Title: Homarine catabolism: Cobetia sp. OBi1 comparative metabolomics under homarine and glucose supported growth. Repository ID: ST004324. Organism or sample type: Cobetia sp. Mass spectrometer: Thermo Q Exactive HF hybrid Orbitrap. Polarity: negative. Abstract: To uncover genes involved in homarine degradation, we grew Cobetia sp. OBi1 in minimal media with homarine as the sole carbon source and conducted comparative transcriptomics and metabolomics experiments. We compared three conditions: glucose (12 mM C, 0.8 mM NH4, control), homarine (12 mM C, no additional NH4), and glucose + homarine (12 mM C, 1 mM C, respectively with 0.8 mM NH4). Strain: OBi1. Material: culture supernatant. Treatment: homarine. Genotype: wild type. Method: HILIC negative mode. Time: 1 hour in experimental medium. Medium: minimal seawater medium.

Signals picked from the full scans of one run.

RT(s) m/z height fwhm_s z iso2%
98 179.071 2.3e5 6 - -
98 272.024 2.3e5 8 - -
98 201.023 2.3e5 5 - -
98 224.002 2.3e5 10 - -
98 314.050 2.2e5 7 - -
98 301.109 1.6e5 12 - -
98 283.638 1.5e5 18 - -
98 283.098 1.4e5 11 - -
98 243.103 1.4e5 14 - -
98 317.140 1.1e5 15 - -
98 249.114 1.1e5 21 - -
98 319.156 1.0e5 11 - -
99 165.055 3.7e5 9 - -
99 211.282 2.8e5 12 - -
99 212.873 2.7e5 12 - -
99 254.998 2.5e5 10 - -
99 223.076 2.2e5 9 - -
99 191.107 1.4e5 10 - -
99 121.065 1.4e5 12 - -
99 202.108 3.2e5 6 - -
99 245.119 1.7e5 16 - -
99 305.104 1.4e5 11 - -
99 215.082 1.3e5 5 - -
99 289.018 1.3e5 6 - -
100 203.071 3.4e5 8 - -
100 257.086 2.8e5 8 - -
100 182.009 2.8e5 6 - -
100 219.103 2.7e5 11 - -
100 239.039 2.6e5 16 - -
100 203.108 2.4e5 9 - -
100 199.134 2.4e5 12 - -
100 247.098 2.3e5 17 - -
100 61.017 2.0e5 34 - -
100 201.113 2.0e5 7 - -
100 96.984 1.5e5 95 - -
100 239.129 1.2e5 9 - -
101 287.039 4.0e5 13 - -
101 159.102 2.6e5 6 - -
101 223.113 2.5e5 9 - -
101 227.129 2.4e5 10 - -
101 265.018 2.3e5 9 - -
101 277.109 2.1e5 19 - -
101 108.021 2.1e5 5 - -
101 209.061 2.1e5 7 - -
101 275.039 2.0e5 6 - -
101 259.044 1.2e5 9 - -
101 63.961 1.1e5 8 - -
101 167.107 1.1e5 7 - -
102 239.072 3.2e5 8 - -
102 267.025 2.6e5 13 - -
102 215.997 2.2e5 4 - -
102 122.024 2.1e5 5 - -
102 191.002 1.8e5 5 - -
102 235.061 1.8e5 5 - -
102 112.998 1.6e5 16 - -
102 169.086 1.0e5 14 - -
103 251.072 3.4e5 11 - -
103 205.087 3.0e5 13 - -
103 163.076 2.5e5 10 - -
103 135.044 2.5e5 7 - -
103 244.029 1.9e5 11 - -
103 227.686 1.5e5 15 - -
103 115.039 1.2e5 14 - -
103 291.124 1.0e5 9 - -
103 139.076 7.7e4 6 - -
104 189.092 2.4e5 13 - -
104 197.027 1.6e5 7 - -
104 156.996 1.3e5 14 - -
104 166.050 1.3e5 16 - -
104 89.023 1.1e5 12 - -
104 221.154 1.0e5 8 - -
104 117.018 9.4e4 12 - -
105 340.066 3.8e5 9 - -
105 191.071 3.3e5 14 - -
105 191.053 3.2e5 6 - -
105 153.037 3.0e5 5 - -
105 231.992 2.6e5 5 - -
105 175.076 2.3e5 13 - -
105 221.118 1.9e5 10 - -
105 305.050 1.4e5 5 - -
105 225.114 1.3e5 12 - -
105 201.092 1.1e5 8 - -
105 187.076 1.1e5 12 - -
105 253.018 9.0e4 10 - -
105 123.438 8.9e4 18 - -
106 185.118 3.3e5 9 - -
106 165.019 3.2e5 7 - -
106 249.077 2.6e5 16 - -
106 219.066 2.5e5 15 - -
106 92.024 2.1e5 12 - -
106 89.042 1.9e5 9 - -
106 227.108 1.7e5 12 - -
106 242.998 1.3e5 12 - -
106 81.045 1.3e5 13 - -
107 189.055 2.3e5 7 - -
107 243.070 2.0e5 9 - -
107 151.039 1.6e5 6 - -
107 194.906 1.4e5 9 - -
107 233.013 1.4e5 5 - -
107 218.979 1.3e5 5 - -
107 197.118 1.3e5 7 - -
107 345.045 1.1e5 10 - -
107 252.104 1.0e5 7 - -
107 205.050 9.9e4 12 - -
107 195.102 9.6e4 5 - -
107 255.066 7.9e4 9 - -
107 117.928 7.3e4 11 - -
108 201.982 1.6e5 7 - -
108 318.045 1.1e5 5 - -
108 231.066 1.1e5 5 - -
108 182.991 9.2e4 7 - -
108 326.188 9.2e4 5 - -
108 147.081 8.1e4 11 - -
109 212.006 3.2e5 7 - -
109 181.065 2.8e5 7 - -
109 251.003 2.2e5 7 - -
109 473.284 2.1e5 24 - -
109 282.045 1.2e5 6 - -
109 266.017 1.0e5 10 - -
109 228.998 8.4e4 7 - -
110 177.055 2.6e5 10 - -
110 231.034 2.1e5 8 - -
110 213.113 1.9e5 10 - -
110 155.107 1.9e5 12 - -
110 161.060 1.8e5 13 - -
110 175.097 7.5e4 7 - -
110 255.034 3.4e5 10 - -
110 170.028 2.8e5 7 - -
110 68.013 2.1e5 7 - -
110 118.029 2.0e5 9 - -
110 65.997 1.5e5 8 - -
110 115.003 8.2e4 9 - -
110 229.145 8.0e4 9 - -
111 234.965 3.8e5 7 - -
111 185.027 3.5e5 7 - -
111 145.086 3.2e5 7 - -
111 82.960 1.1e5 7 - -
111 253.124 9.5e4 7 - -
111 337.332 7.6e4 8 - -
112 411.058 1.6e5 4 - -
112 323.093 1.3e5 9 - -
112 205.026 1.2e5 6 - -
112 74.992 1.0e5 10 - -
112 114.935 8.9e4 12 - -
113 155.071 2.9e5 6 - -
113 248.080 2.4e5 57 - -
113 188.035 1.6e5 6 - -
113 215.010 1.5e5 7 - -
113 300.172 1.5e5 6 - -
113 177.038 1.3e5 8 - -
115 372.973 3.3e5 12 - -
115 149.060 2.9e5 11 - -
115 79.956 9.8e4 13 - -
116 116.906 1.4e5 6 - -
117 187.134 2.9e5 9 - -
118 269.083 3.9e5 12 - -
118 152.035 1.8e5 17 - -
118 78.966 1.8e5 14 - -
118 123.438 1.8e5 5 - -
118 220.989 1.7e5 7 - -
119 472.112 3.3e5 5 - -
119 61.115 2.8e5 18 - -
119 227.682 2.7e5 10 - -
119 250.145 1.7e5 26 - -
119 146.024 1.7e5 9 - -
119 141.091 1.4e5 10 - -
119 224.072 1.4e5 8 - -
120 166.014 3.8e5 5 - -
120 715.144 3.3e5 8 - -
120 193.050 3.0e5 7 - -
120 237.023 2.8e5 5 - -
120 73.028 2.6e5 93 - -
120 154.087 2.0e5 25 - -
120 314.050 2.0e5 11 - -
120 477.013 1.9e5 10 - -
120 444.081 1.8e5 10 - -
120 77.969 1.7e5 29 - -
121 199.097 4.0e5 9 - -
121 227.679 2.5e5 11 - -
121 296.143 2.1e5 10 - -
122 61.001 3.3e5 15 - -
122 258.045 3.2e5 6 - -
122 211.007 2.9e5 20 - -
122 172.991 2.7e5 5 - -
122 193.018 2.7e5 6 - -
122 182.013 1.7e5 6 - -
123 271.044 2.7e5 7 - -
123 61.998 2.4e5 5 - -
123 61.017 1.3e5 21 - -
124 229.018 3.2e5 11 - -
124 701.129 1.3e5 6 - -
124 117.091 8.5e4 5 - -
125 383.970 3.6e5 7 - -
125 687.113 2.6e5 6 - -
125 406.989 1.6e5 7 - -
126 443.060 3.5e5 6 - -
126 196.007 2.5e5 5 - -
126 250.018 2.3e5 6 - -
126 182.021 1.5e5 7 - -
126 212.873 1.1e5 10 - -
127 429.044 4.1e5 6 - -
127 91.029 3.4e5 14 - -
127 163.040 3.2e5 6 - -
127 284.917 3.1e5 5 - -
127 132.056 2.4e5 10 - -
127 266.017 2.0e5 8 - -
127 98.024 1.7e5 64 - -
127 145.051 1.4e5 9 - -
127 227.675 1.4e5 13 - -
127 185.641 1.3e5 6 - -
127 72.008 1.1e5 9 - -
128 81.045 2.8e5 5 - -
128 473.284 2.0e5 17 - -
128 486.000 1.8e5 9 - -
128 206.033 1.8e5 6 - -
128 125.060 1.7e5 9 - -
128 164.035 1.2e5 19 - -
129 157.086 4.0e5 13 - -
129 673.098 2.9e5 6 - -
129 214.145 2.8e5 5 - -
130 187.061 3.3e5 7 - -
130 92.050 2.5e5 9 - -
130 392.973 1.6e5 6 - -
130 207.033 1.5e5 7 - -
130 201.077 1.5e5 10 - -
130 177.055 1.3e5 7 - -
130 173.045 1.2e5 5 - -
130 151.092 1.2e5 7 - -
130 137.060 1.1e5 10 - -
130 303.034 1.0e5 5 - -
131 173.081 2.6e5 7 - -
131 213.056 2.3e5 8 - -
131 358.958 2.2e5 16 - -
131 198.056 1.5e5 5 - -
131 317.013 1.0e5 5 - -
132 224.015 3.8e5 5 - -
132 255.013 1.8e5 4 - -
132 149.024 1.6e5 6 - -
132 149.000 1.4e5 5 - -
132 92.021 1.2e5 4 - -
132 89.023 1.0e5 23 - -
132 194.082 9.6e4 7 - -
133 204.017 3.2e5 5 - -
133 199.051 2.9e5 4 - -
133 74.990 2.7e5 4 - -
133 144.045 2.5e5 6 - -
133 220.062 2.4e5 5 - -
133 127.076 2.4e5 8 - -
133 219.023 2.4e5 5 - -
133 174.970 2.4e5 11 - -
133 284.060 2.3e5 5 - -
133 185.035 2.0e5 5 - -
133 217.018 2.0e5 5 - -
133 268.029 1.6e5 5 - -
133 217.108 1.6e5 5 - -
133 243.124 1.3e5 10 - -
133 299.093 1.3e5 40 - -
133 221.046 1.1e5 6 - -
133 221.082 1.1e5 5 - -
133 225.161 1.0e5 4 - -
133 229.051 9.9e4 4 - -
133 141.091 9.6e4 6 - -
133 217.072 7.9e4 5 - -
133 107.049 5.6e4 6 - -
133 113.023 5.2e4 5 - -
133 187.097 3.8e5 5 - -
133 272.024 3.4e5 4 - -
133 157.050 3.2e5 4 - -
133 212.986 3.0e5 5 - -
133 136.040 2.9e5 4 - -
133 392.110 2.9e5 4 - -
133 205.025 2.8e5 5 - -
133 178.051 2.7e5 4 - -
133 214.002 2.5e5 4 - -
133 123.044 2.5e5 5 - -
133 211.098 2.5e5 5 - -
133 235.026 2.4e5 5 - -
133 253.009 2.3e5 5 - -
133 437.108 2.1e5 5 - -
133 119.024 2.0e5 5 - -
133 189.019 2.0e5 5 - -
133 150.055 2.0e5 6 - -
133 201.113 1.9e5 4 - -
133 164.071 1.8e5 4 - -
133 165.022 1.8e5 5 - -
133 169.050 1.8e5 4 - -
133 159.066 1.8e5 6 - -
133 171.029 1.7e5 6 - -
133 419.079 1.7e5 4 - -
133 166.081 1.6e5 4 - -
133 217.007 1.6e5 5 - -
133 215.093 1.5e5 5 - -
133 199.061 1.5e5 6 - -
133 183.066 1.4e5 5 - -
133 185.045 1.3e5 5 - -
133 271.029 1.3e5 6 - -
133 115.039 1.2e5 14 - -
133 167.071 1.2e5 4 - -
133 181.050 1.2e5 5 - -
133 113.060 1.1e5 8 - -
133 213.030 1.0e5 6 - -
133 155.071 1.0e5 5 - -
133 188.093 8.5e4 14 - -
133 71.013 8.0e4 14 - -
133 161.082 7.7e4 6 - -
133 195.066 7.2e4 8 - -
134 129.055 3.0e5 5 - -
134 312.172 2.1e5 8 - -
134 253.087 1.5e5 15 - -
134 127.039 1.4e5 10 - -
134 167.057 1.3e5 18 - -
134 242.013 1.2e5 22 - -
134 168.030 1.2e5 5 - -
134 205.018 9.8e4 5 - -
134 281.249 9.6e4 6 - -
134 108.045 9.0e4 5 - -
134 189.077 7.3e4 6 - -
135 436.935 1.5e5 14 - -
135 74.992 1.5e5 7 - -
135 166.036 1.4e5 6 - -
135 313.176 7.8e4 6 - -
136 324.019 3.9e5 4 - -
136 241.018 2.8e5 23 - -
136 229.026 2.2e5 5 - -
136 212.132 8.4e4 5 - -
136 128.035 8.3e4 6 - -
136 239.095 6.4e4 16 - -
137 148.051 8.8e4 5 - -
137 170.082 8.8e4 11 - -
137 406.903 5.2e4 7 - -
138 241.051 9.1e4 18 - -
138 136.051 7.8e4 6 - -
139 133.991 2.1e5 17 - -
139 204.034 9.7e4 7 - -
139 115.003 8.5e4 16 - -
139 63.991 4.7e4 5 - -
140 156.996 3.1e5 22 - -
140 90.970 9.9e4 22 - -
141 87.044 3.3e5 51 - -
141 412.059 8.9e4 25 - -
141 227.672 8.8e4 15 - -
141 195.906 6.0e4 6 - -
141 61.005 5.2e4 8 - -
143 120.056 2.9e5 5 - -
143 105.045 2.0e5 6 - -
143 158.986 6.0e4 13 - -
144 181.992 6.0e4 10 - -
144 194.940 1.0e5 12 - -
144 272.884 8.3e4 16 - -
145 239.088 3.7e5 279 - -
145 259.074 3.5e5 71 - -
145 194.906 3.3e5 24 - -
145 137.027 2.5e5 9 - -
146 96.959 1.8e5 5 - -
146 173.957 1.7e5 25 - -
146 232.925 1.1e5 27 - -
146 177.022 8.1e4 35 - -
146 489.036 7.8e4 19 - -
146 187.061 5.0e4 6 - -
147 167.997 3.0e5 22 - -
147 310.903 7.4e4 25 - -
148 141.001 2.5e5 51 - -
149 108.995 8.2e4 19 - -
149 61.027 7.2e4 9 - -
149 208.934 5.6e4 15 - -
150 114.935 3.1e5 9 - -
150 171.067 2.2e5 11 - -
150 163.062 1.8e5 4 - -
150 497.174 1.1e5 42 - -
150 448.181 7.6e4 34 - -
150 270.009 6.3e4 8 - -
152 76.011 7.5e4 22 - -
152 173.046 4.9e4 5 - -
154 105.935 7.7e4 16 - -
154 145.051 3.0e5 7 - -
154 185.987 2.0e5 34 - -
154 124.051 1.6e5 6 - -
154 339.905 1.5e5 36 - -
154 100.985 1.3e5 110 - -
154 107.024 1.3e5 10 - -
154 72.008 1.1e5 50 - -
154 138.067 1.0e5 10 - -
154 212.018 9.0e4 16 - -
154 117.091 8.6e4 39 - -
154 161.046 5.7e4 15 - -
155 227.668 9.5e4 20 - -
156 114.935 4.0e5 9 - -
156 170.061 2.9e5 30 - -
156 123.901 1.7e5 39 - -
156 152.986 1.0e5 18 - -
156 175.007 9.4e4 19 - -
156 125.899 6.9e4 31 - -
156 155.946 5.6e4 5 - -
157 105.045 3.1e5 5 - -
157 337.907 2.9e5 34 - -
157 130.040 2.3e5 10 - -
157 116.934 2.0e5 22 - -
157 251.998 1.8e5 30 - -
157 212.873 1.1e5 66 - -
157 146.072 9.2e4 12 - -
